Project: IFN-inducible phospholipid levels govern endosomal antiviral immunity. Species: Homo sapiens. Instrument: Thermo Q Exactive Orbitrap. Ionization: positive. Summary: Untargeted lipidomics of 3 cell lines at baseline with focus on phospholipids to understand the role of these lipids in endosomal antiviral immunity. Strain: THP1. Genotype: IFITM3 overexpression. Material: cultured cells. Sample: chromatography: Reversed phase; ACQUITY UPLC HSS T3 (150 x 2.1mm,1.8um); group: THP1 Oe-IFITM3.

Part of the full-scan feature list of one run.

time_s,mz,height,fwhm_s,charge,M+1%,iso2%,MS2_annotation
55,252.1074,5.7e5,5,-,-,-,
55,165.6087,5.5e5,5,-,-,-,
55,276.1186,5.0e5,5,1,10,-,C10H18N3O6+
55,291.0639,4.6e5,5,1,11,-,C10H15N2O6S+
55,378.1325,4.3e5,5,-,-,-,
55,322.9924,4.2e5,5,-,-,-,
55,366.1326,3.8e5,5,-,-,-,
55,162.0217,3.2e5,5,-,-,-,
55,348.0697,5.7e7,3,1,11,2,
55,159.0416,1.5e6,5,1,3,-,
55,134.0447,1.5e6,5,1,6,-,
55,242.6417,1.3e6,3,2,26,-,
55,196.9609,5.9e5,3,-,-,-,
55,206.1021,5.7e5,3,1,9,-,
55,129.6570,4.9e5,3,-,-,-,
55,171.0761,4.3e5,3,-,-,-,
55,362.0854,3.6e5,3,1,10,-,
55,176.0551,3.6e5,3,-,-,-,
55,484.2761,3.5e5,3,1,25,-,
56,258.1098,6.4e7,3,-,-,-,C8H21NO6P+
56,130.0498,1.2e7,5,-,-,-,
56,220.1177,2.2e6,3,1,12,-,pantothenic acid; C9H17NO5 [M+H]+
56,139.0501,1.1e6,4,-,-,-,
56,191.0483,3.7e5,3,-,-,-,
57,184.0731,1.7e8,3,1,5,-,C5H15NO4P+
57,330.0726,3.8e6,3,-,-,-,
57,370.0517,1.1e6,3,-,-,-,
58,132.0767,3.0e7,3,-,-,-,
58,142.9480,9.5e6,3,-,-,-,
58,262.9066,2.9e6,3,-,-,-,
58,203.0524,2.1e6,3,-,-,-,
58,206.0551,1.9e6,3,-,-,-,
58,192.0241,8.7e5,3,-,-,-,
58,164.9299,4.0e7,4,-,-,-,
58,302.8289,2.8e6,3,-,-,-,
58,304.8259,1.7e6,3,-,-,-,
59,220.9094,1.1e7,3,-,-,-,
59,222.9064,7.8e6,3,-,-,-,
59,420.8263,4.7e6,3,-,-,-,
59,360.8708,3.8e6,3,-,-,-,
59,418.8294,3.8e6,3,-,-,-,
59,362.8678,3.4e6,3,-,-,-,
59,502.8293,3.3e6,3,-,-,-,
59,278.8679,3.2e6,3,-,-,-,
59,280.8648,3.0e6,3,-,-,-,
59,191.0401,2.6e6,4,-,-,-,
59,500.8326,2.5e6,3,-,-,-,
59,338.8232,2.3e6,3,-,-,-,
59,422.8235,2.3e6,3,-,-,-,
59,236.8833,1.7e6,3,-,-,-,
59,504.8267,1.5e6,3,-,-,-,
59,296.0649,1.2e6,9,-,-,-,
59,238.8804,1.2e6,3,-,-,-,
59,246.8674,1.2e6,4,-,-,-,
59,224.9034,1.1e6,3,-,-,-,
59,364.8649,1.0e6,3,-,-,-,
59,154.0586,1.0e6,3,-,-,-,
59,135.0028,5.0e5,3,-,-,-,
60,244.9537,5.5e7,4,1,5,33,
60,466.9185,1.0e7,4,1,10,63,
60,384.9153,8.7e6,4,1,6,62,
60,442.8740,6.3e6,3,-,-,-,
60,444.8708,6.1e6,3,-,-,-,
60,280.0918,4.8e6,3,-,-,-,
60,302.9124,4.6e6,3,-,-,-,
60,524.8772,4.1e6,3,-,-,-,
60,526.8741,3.9e6,3,-,-,-,
60,304.9093,3.1e6,3,-,-,-,
60,608.8775,2.9e6,4,-,-,-,
60,606.8799,2.9e6,4,-,-,-,
60,584.8329,2.6e6,3,-,-,-,
60,176.0405,2.4e6,4,-,-,-,
60,162.9507,2.4e6,5,-,-,-,
60,688.8825,2.1e6,3,-,-,-,
60,446.8680,2.1e6,3,-,-,-,
60,582.8356,2.1e6,3,-,-,-,
60,690.8799,2.0e6,3,-,-,-,
60,230.9382,1.9e6,4,-,-,-,
60,340.0467,1.6e6,7,-,-,-,
60,324.0403,1.5e6,4,-,-,-,
60,310.0400,1.0e6,11,-,-,-,
60,402.8862,9.0e5,3,-,-,-,
60,160.0344,9.0e5,3,-,-,-,
60,388.9090,8.5e5,3,-,-,-,
60,299.0088,8.4e5,3,-,-,-,
60,304.8916,7.0e5,3,-,-,-,
60,136.0481,6.3e5,3,-,-,-,
60,232.9353,6.1e5,3,-,-,-,
60,204.9223,4.1e5,12,-,-,-,
61,408.9597,2.7e7,5,1,8,31,
61,326.9567,8.8e6,6,-,-,-,
61,548.9214,7.4e6,4,1,11,62,
61,260.9277,7.3e6,6,-,-,-,
61,630.9243,6.3e6,3,1,17,63,
61,712.9267,5.0e6,4,1,25,69,
61,262.9250,2.7e6,6,-,-,-,
61,328.9536,2.6e6,6,-,-,-,
61,326.8733,2.5e6,4,-,-,-,
61,186.9118,2.2e6,12,-,-,-,
61,476.9473,2.0e6,6,-,-,-,
61,770.8851,2.0e6,3,-,-,-,
61,772.8834,1.9e6,3,-,-,-,
61,482.8924,1.8e6,3,-,-,-,
61,854.8861,1.7e6,3,-,-,-,
61,852.8877,1.7e6,3,-,-,-,
61,394.9441,1.6e6,6,-,-,-,
61,564.8956,1.3e6,4,-,-,-,
61,468.8976,1.3e6,4,-,-,-,
61,484.8892,1.3e6,3,-,-,-,
61,936.8887,1.1e6,3,-,-,-,
61,342.9306,1.1e6,6,-,-,-,
61,470.9127,1.1e6,3,-,-,-,
61,683.9473,9.8e5,3,-,-,-,
61,934.8909,9.6e5,3,-,-,-,
61,566.8928,9.4e5,3,-,-,-,
61,328.8704,8.1e5,4,-,-,-,
61,648.8980,7.0e5,6,-,-,-,
61,556.0494,5.6e5,12,-,-,-,
61,396.9411,5.2e5,3,-,-,-,
61,788.8577,4.9e5,3,-,-,-,
61,225.0343,4.4e5,8,-,-,-,
61,284.0093,3.9e5,3,-,-,-,
61,490.9628,2.6e7,6,1,11,31,
61,572.9657,1.7e7,6,1,15,30,
61,794.9296,4.2e6,4,1,28,62,
61,424.9335,3.5e6,6,-,-,-,
61,876.9324,2.8e6,4,-,-,-,
61,958.9353,1.8e6,4,-,-,-,
61,878.9307,1.8e6,4,1,23,-,
61,558.9500,1.5e6,6,-,-,-,
61,426.9308,1.4e6,6,-,-,-,
61,640.9530,1.3e6,6,-,-,-,
61,722.9557,1.2e6,6,-,-,-,
61,960.9340,1.2e6,4,-,-,-,
61,642.9473,1.2e6,3,-,-,-,
61,646.8983,1.1e6,4,-,-,-,
61,1040.9390,1.0e6,4,-,-,-,
61,728.9003,1.0e6,4,-,-,-,
61,810.9034,9.0e5,4,-,-,-,
61,550.9000,8.5e5,7,-,-,-,
61,730.8991,8.5e5,4,-,-,-,
61,812.9015,6.7e5,4,-,-,-,
61,560.9467,5.6e5,6,-,-,-,
61,478.9442,5.5e5,6,-,-,-,
61,276.9013,4.9e5,8,-,-,-,
61,344.9277,4.3e5,6,-,-,-,
62,654.9685,1.4e7,6,1,21,29,
62,736.9712,1.1e7,6,1,23,29,
62,506.9368,4.0e6,6,1,13,39,
62,670.9425,3.3e6,7,1,15,32,
62,588.9397,3.0e6,7,1,14,42,
62,666.9901,1.6e6,4,-,-,-,
62,625.9485,1.1e6,4,-,-,-,
62,804.9586,1.1e6,6,1,67,80,
62,1042.9375,8.2e5,3,-,-,-,
62,543.9445,7.6e5,5,-,-,-,
62,663.9546,6.4e5,3,-,-,-,
62,667.4932,5.6e5,3,-,-,-,
62,655.4701,4.3e5,3,-,-,-,
62,818.9739,1.0e7,6,1,23,29,
62,900.9769,6.9e6,4,1,26,30,
62,982.9799,3.9e6,5,1,34,37,
62,752.9452,2.8e6,5,1,18,41,
62,1064.9833,2.5e6,5,1,32,29,
62,834.9479,2.5e6,5,1,26,37,
62,916.9507,1.7e6,5,1,36,-,
62,789.9948,1.6e6,4,1,52,-,
62,707.9918,1.6e6,4,1,46,-,
62,748.9937,1.6e6,4,2,47,-,
62,1146.9867,1.3e6,5,1,38,-,
62,625.9888,1.2e6,4,1,37,-,
62,871.9980,1.1e6,4,-,-,-,
62,584.9470,1.1e6,4,-,-,-,
62,1080.9571,1.1e6,4,-,-,-,
62,998.9541,1.1e6,5,-,-,-,
62,756.9801,1.0e6,4,1,48,-,
62,744.9584,1.0e6,4,1,71,-,
62,913.0006,1.0e6,4,2,61,-,
62,886.9614,1.0e6,5,1,63,59,
62,715.9790,9.6e5,5,1,65,-,
62,703.9563,9.2e5,3,1,64,-,
62,995.0043,8.8e5,3,-,-,-,
62,1228.9906,8.5e5,4,-,-,-,
62,662.9558,8.3e5,3,-,-,-,
62,785.9588,8.2e5,3,1,61,-,
62,666.9487,7.4e5,6,-,-,-,
62,790.4962,7.3e5,3,2,115,-,
62,968.9647,7.2e5,5,1,54,60,
62,1000.9527,6.1e5,5,-,-,-,
62,826.9602,5.9e5,3,-,-,-,
62,961.9872,5.8e5,3,1,97,-,
62,584.9858,5.8e5,4,-,-,-,
62,1002.9909,5.6e5,3,-,-,-,
62,764.9686,5.3e5,5,-,-,-,
62,1162.9608,5.2e5,4,-,-,-,
62,700.9840,4.9e5,5,-,-,-,
62,925.5234,4.8e5,3,-,-,-,
62,522.9110,4.7e5,6,-,-,-,
62,756.9393,4.7e5,5,-,-,-,
62,748.9530,4.5e5,6,-,-,-,
